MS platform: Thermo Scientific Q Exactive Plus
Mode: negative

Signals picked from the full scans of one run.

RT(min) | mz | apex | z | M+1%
13.44 | 652.142 | 1.4e5 | - | -
13.45 | 124.002 | 1.2e6 | 1 | 3
13.45 | 621.124 | 5.8e5 | - | -
13.45 | 191.007 | 5.4e5 | 1 | 6
13.45 | 1197.275 | 3.6e5 | - | -
13.45 | 101.981 | 3.2e5 | - | -
13.45 | 80.012 | 1.7e5 | - | -
13.45 | 381.265 | 1.6e5 | - | -
13.45 | 248.961 | 1.4e5 | - | -
13.45 | 389.197 | 1.4e5 | - | -
13.45 | 645.026 | 1.3e5 | - | -
13.45 | 793.168 | 1.0e5 | - | -
13.46 | 116.928 | 1.2e6 | - | -
13.46 | 764.190 | 1.1e6 | 1 | 29
13.47 | 546.281 | 6.5e5 | 1 | 25
13.47 | 806.183 | 2.6e5 | - | -
13.47 | 339.215 | 2.6e5 | - | -
13.47 | 585.292 | 2.2e5 | 1 | 31
13.47 | 317.233 | 1.8e5 | - | -
13.47 | 343.285 | 1.8e5 | 1 | 20
13.47 | 614.269 | 1.1e5 | - | -
13.49 | 247.170 | 1.1e6 | 1 | 16
13.49 | 828.205 | 7.3e5 | 1 | 30
13.49 | 699.164 | 6.9e5 | - | -
13.49 | 738.175 | 5.8e5 | 1 | 28
13.49 | 243.197 | 3.9e5 | - | -
13.49 | 481.317 | 3.4e5 | 1 | 31
13.49 | 303.218 | 2.3e5 | - | -
13.49 | 716.155 | 1.7e5 | - | -
13.49 | 543.282 | 1.5e5 | 1 | 23
13.49 | 915.637 | 1.0e5 | 1 | 52
13.50 | 504.271 | 4.7e5 | 1 | 24
13.50 | 957.669 | 3.8e5 | 1 | 50
13.50 | 347.244 | 3.8e5 | 1 | 16
13.50 | 471.348 | 2.1e5 | 1 | 31
13.50 | 809.216 | 1.7e5 | 1 | 25
13.50 | 999.681 | 1.2e5 | 1 | 49
13.50 | 462.181 | 1.2e5 | 1 | 39
13.50 | 521.300 | 1.2e5 | - | -
13.51 | 605.357 | 9.2e5 | 1 | 32
13.51 | 634.334 | 8.9e5 | 1 | 35
13.51 | 763.199 | 6.0e5 | - | -
13.51 | 1087.716 | 4.2e5 | 1 | 69
13.51 | 391.270 | 3.1e5 | - | -
13.51 | 529.302 | 2.8e5 | - | -
13.51 | 435.297 | 2.0e5 | - | -
13.51 | 506.323 | 1.6e5 | 1 | 37
13.51 | 583.336 | 1.5e5 | 1 | 26
13.51 | 889.516 | 1.4e5 | 1 | 45
13.51 | 673.344 | 1.4e5 | 1 | 40
13.51 | 702.321 | 1.3e5 | 1 | 27
13.51 | 556.318 | 1.2e5 | - | -
13.51 | 466.294 | 1.1e5 | - | -
13.51 | 479.322 | 1.1e5 | - | -
13.53 | 853.232 | 9.0e5 | 1 | 29
13.53 | 802.211 | 6.3e5 | 1 | 33
13.53 | 892.245 | 3.9e5 | 1 | 34
13.53 | 870.223 | 1.4e5 | 1 | 22
13.53 | 873.256 | 1.2e5 | - | -
13.53 | 780.190 | 1.1e5 | - | -
13.54 | 524.336 | 8.3e5 | 1 | 25
13.54 | 597.133 | 6.6e5 | 1 | 22
13.54 | 636.143 | 2.2e5 | 1 | 19
13.54 | 419.302 | 1.8e5 | 1 | 23
13.54 | 381.265 | 1.2e5 | - | -
13.55 | 561.328 | 6.6e5 | 1 | 31
13.55 | 373.045 | 2.6e5 | - | -
13.55 | 307.122 | 2.4e5 | - | -
13.55 | 537.328 | 2.1e5 | 1 | 27
13.55 | 600.339 | 1.4e5 | - | -
13.56 | 293.212 | 5.2e5 | 1 | 19
13.56 | 917.248 | 3.8e5 | 1 | 35
13.56 | 866.250 | 3.7e5 | 1 | 32
13.56 | 827.213 | 3.3e5 | - | -
13.56 | 956.243 | 2.1e5 | 1 | 35
13.56 | 276.197 | 1.8e5 | - | -
13.56 | 594.339 | 1.8e5 | 1 | 27
13.56 | 384.275 | 1.7e5 | - | -
13.56 | 443.313 | 1.6e5 | 1 | 27
13.56 | 404.302 | 1.5e5 | - | -
13.56 | 844.229 | 1.2e5 | - | -
13.56 | 423.286 | 1.1e5 | - | -
13.57 | 343.285 | 2.9e5 | 1 | 21
13.57 | 625.344 | 2.4e5 | 1 | 32
13.57 | 480.273 | 2.4e5 | 1 | 25
13.57 | 565.362 | 1.9e5 | - | -
13.58 | 661.145 | 1.2e6 | 1 | 22
13.58 | 700.156 | 4.4e5 | 1 | 24
13.58 | 433.218 | 2.9e5 | 1 | 21
13.58 | 930.267 | 2.7e5 | 1 | 38
13.58 | 481.299 | 2.7e5 | 1 | 29
13.58 | 981.246 | 2.4e5 | 1 | 35
13.58 | 891.254 | 2.3e5 | - | -
13.58 | 382.260 | 2.0e5 | - | -
13.58 | 343.249 | 1.9e5 | - | -
13.58 | 397.168 | 1.9e5 | - | -
13.58 | 678.136 | 1.6e5 | - | -
13.58 | 778.619 | 1.6e5 | - | -
13.58 | 404.242 | 1.5e5 | 1 | 24
13.58 | 333.220 | 1.5e5 | - | -
13.58 | 818.615 | 1.5e5 | 1 | 44
13.58 | 508.356 | 1.4e5 | - | -
13.58 | 908.245 | 1.4e5 | - | -
13.58 | 472.229 | 1.1e5 | - | -
13.58 | 1020.258 | 1.0e5 | 1 | 34
13.59 | 328.250 | 4.6e5 | 1 | 22
13.59 | 101.981 | 3.7e5 | - | -
13.59 | 645.026 | 1.8e5 | - | -
13.59 | 331.192 | 1.4e5 | - | -
13.59 | 817.577 | 1.1e5 | 1 | 43
13.60 | 538.179 | 5.9e5 | 1 | 34
13.60 | 435.151 | 1.4e5 | - | -
13.60 | 589.375 | 1.0e5 | 1 | 43
13.62 | 725.158 | 1.1e6 | 1 | 25
13.62 | 764.191 | 5.1e5 | 1 | 27
13.62 | 115.921 | 4.9e5 | - | -
13.62 | 366.265 | 4.3e5 | 1 | 25
13.62 | 471.348 | 4.2e5 | 1 | 29
13.62 | 517.354 | 3.2e5 | 1 | 35
13.62 | 284.223 | 2.9e5 | - | -
13.62 | 507.273 | 2.8e5 | 1 | 28
13.62 | 742.148 | 2.4e5 | - | -
13.62 | 539.336 | 1.7e5 | - | -
13.62 | 523.364 | 1.4e5 | 1 | 38
13.62 | 371.066 | 1.2e5 | - | -
13.62 | 994.264 | 1.0e5 | - | -
13.63 | 499.310 | 3.4e5 | 1 | 34
13.63 | 419.302 | 2.7e5 | 1 | 24
13.63 | 504.310 | 1.4e5 | - | -
13.63 | 384.276 | 1.1e5 | - | -
13.64 | 466.294 | 1.1e6 | 1 | 27
13.64 | 789.193 | 1.1e6 | 1 | 24
13.64 | 505.301 | 3.1e5 | 1 | 28
13.64 | 806.184 | 2.8e5 | 1 | 25
13.64 | 234.150 | 1.8e5 | 1 | 16
13.64 | 83.025 | 1.4e5 | - | -
13.64 | 709.039 | 1.2e5 | 1 | 27
13.65 | 522.284 | 1.1e6 | 1 | 25
13.65 | 639.276 | 1.0e6 | 1 | 29
13.65 | 828.205 | 5.3e5 | 1 | 30
13.65 | 678.287 | 3.3e5 | 1 | 33
13.65 | 1143.608 | 3.3e5 | 1 | 55
13.65 | 671.214 | 1.8e5 | 1 | 38
13.65 | 707.264 | 1.5e5 | 1 | 31
13.65 | 269.212 | 1.1e5 | 1 | 15
13.66 | 251.948 | 1.6e5 | - | -
13.66 | 391.226 | 1.3e5 | - | -
13.67 | 853.232 | 6.5e5 | 1 | 31
13.67 | 464.316 | 4.3e5 | 1 | 25
13.67 | 892.245 | 3.3e5 | 1 | 32
13.67 | 870.223 | 2.4e5 | 1 | 22
13.67 | 270.943 | 2.0e5 | 1 | 11
13.67 | 212.937 | 1.7e5 | - | -
13.68 | 116.928 | 1.1e6 | - | -
13.68 | 592.362 | 3.5e5 | 1 | 32
13.68 | 271.228 | 1.4e5 | - | -
13.69 | 934.240 | 1.4e5 | 1 | 29
13.70 | 554.346 | 7.9e5 | 1 | 27
13.70 | 917.248 | 4.0e5 | 1 | 33
13.70 | 471.348 | 3.3e5 | 1 | 33
13.70 | 517.354 | 2.7e5 | 1 | 41
13.70 | 956.244 | 2.1e5 | 1 | 37
13.70 | 383.292 | 1.3e5 | 1 | 24
13.71 | 576.339 | 4.4e5 | 1 | 30
13.71 | 981.246 | 2.4e5 | 1 | 35
13.71 | 1020.259 | 1.2e5 | 1 | 44
13.71 | 475.328 | 1.2e5 | 1 | 28
13.71 | 469.257 | 1.1e5 | 1 | 22
13.73 | 530.287 | 2.0e5 | 1 | 29
13.75 | 165.041 | 2.1e5 | - | -
13.75 | 552.367 | 6.5e5 | 1 | 30
13.75 | 1045.261 | 1.6e5 | 1 | 36
13.75 | 398.328 | 1.1e5 | 1 | 28
13.76 | 450.299 | 3.4e5 | 1 | 26
13.76 | 417.286 | 2.7e5 | 1 | 22
13.77 | 115.921 | 6.8e5 | - | -
13.77 | 180.973 | 1.9e5 | - | -
13.77 | 248.961 | 1.8e5 | - | -
13.77 | 287.971 | 1.6e5 | - | -
13.77 | 129.976 | 1.0e5 | - | -
13.78 | 295.228 | 8.3e5 | 1 | 19
13.78 | 492.310 | 1.2e5 | - | -
13.78 | 173.978 | 1.1e5 | - | -
13.78 | 727.412 | 3.3e5 | 1 | 38
13.78 | 642.362 | 1.7e5 | 1 | 34
13.80 | 124.002 | 6.8e5 | 1 | 3
13.80 | 505.302 | 4.5e5 | 1 | 25
13.80 | 191.007 | 3.5e5 | 1 | 7
13.80 | 510.284 | 3.1e5 | 1 | 26
13.80 | 531.318 | 2.3e5 | 1 | 33
13.80 | 538.386 | 1.3e5 | 1 | 33
13.81 | 636.366 | 1.2e5 | 1 | 39
13.83 | 311.202 | 1.0e6 | 1 | 22
13.83 | 317.233 | 2.3e5 | - | -
13.83 | 488.315 | 1.8e5 | 1 | 25
13.83 | 524.305 | 1.8e5 | 1 | 31
13.83 | 257.212 | 1.7e5 | - | -
13.83 | 116.928 | 1.0e6 | - | -
13.83 | 361.260 | 3.7e5 | 1 | 22
13.83 | 152.978 | 1.7e5 | - | -
